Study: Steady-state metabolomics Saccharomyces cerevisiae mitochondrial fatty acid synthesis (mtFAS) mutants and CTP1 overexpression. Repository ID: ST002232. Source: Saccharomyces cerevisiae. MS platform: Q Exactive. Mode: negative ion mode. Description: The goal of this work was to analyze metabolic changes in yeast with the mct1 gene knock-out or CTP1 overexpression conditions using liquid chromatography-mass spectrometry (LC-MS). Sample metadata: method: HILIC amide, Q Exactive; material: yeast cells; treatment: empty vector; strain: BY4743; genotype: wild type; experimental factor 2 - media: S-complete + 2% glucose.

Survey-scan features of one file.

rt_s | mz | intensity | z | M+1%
514 | 180.073 | 2.0e6 | - | -
515 | 83.014 | 7.9e6 | - | -
515 | 89.015 | 1.6e6 | - | -
515 | 355.088 | 3.8e6 | - | -
516 | 127.004 | 2.2e6 | - | -
516 | 260.125 | 1.8e6 | - | -
516 | 273.109 | 2.6e6 | - | -
517 | 125.025 | 9.1e6 | - | -
517 | 141.020 | 3.8e6 | - | -
517 | 107.037 | 8.0e6 | - | -
517 | 83.014 | 7.2e6 | - | -
517 | 97.030 | 5.2e6 | - | -
517 | 227.104 | 3.2e6 | - | -
518 | 81.035 | 1.9e6 | - | -
518 | 254.067 | 4.6e6 | 1 | 17
518 | 291.066 | 1.5e6 | - | -
518 | 119.039 | 2.4e6 | - | -
519 | 259.130 | 3.9e6 | - | -
519 | 107.037 | 8.7e6 | - | -
519 | 166.996 | 2.0e6 | - | -
520 | 223.046 | 4.3e6 | - | -
520 | 141.020 | 4.1e6 | - | -
520 | 191.020 | 3.8e6 | - | -
520 | 235.046 | 3.6e6 | - | -
520 | 234.062 | 3.5e6 | - | -
520 | 232.046 | 3.2e6 | - | -
520 | 353.073 | 2.6e6 | - | -
520 | 130.051 | 2.4e6 | - | -
520 | 114.020 | 1.9e6 | - | -
520 | 221.031 | 1.5e6 | - | -
520 | 198.041 | 2.9e6 | - | -
520 | 253.057 | 2.6e6 | - | -
520 | 152.036 | 1.7e6 | - | -
520 | 124.041 | 1.7e6 | - | -
520 | 135.030 | 1.6e6 | - | -
520 | 255.062 | 1.5e6 | - | -
520 | 255.055 | 4.4e6 | - | -
520 | 241.012 | 2.5e6 | - | -
520 | 182.970 | 1.9e6 | - | -
521 | 116.074 | 6.1e6 | 1 | 13
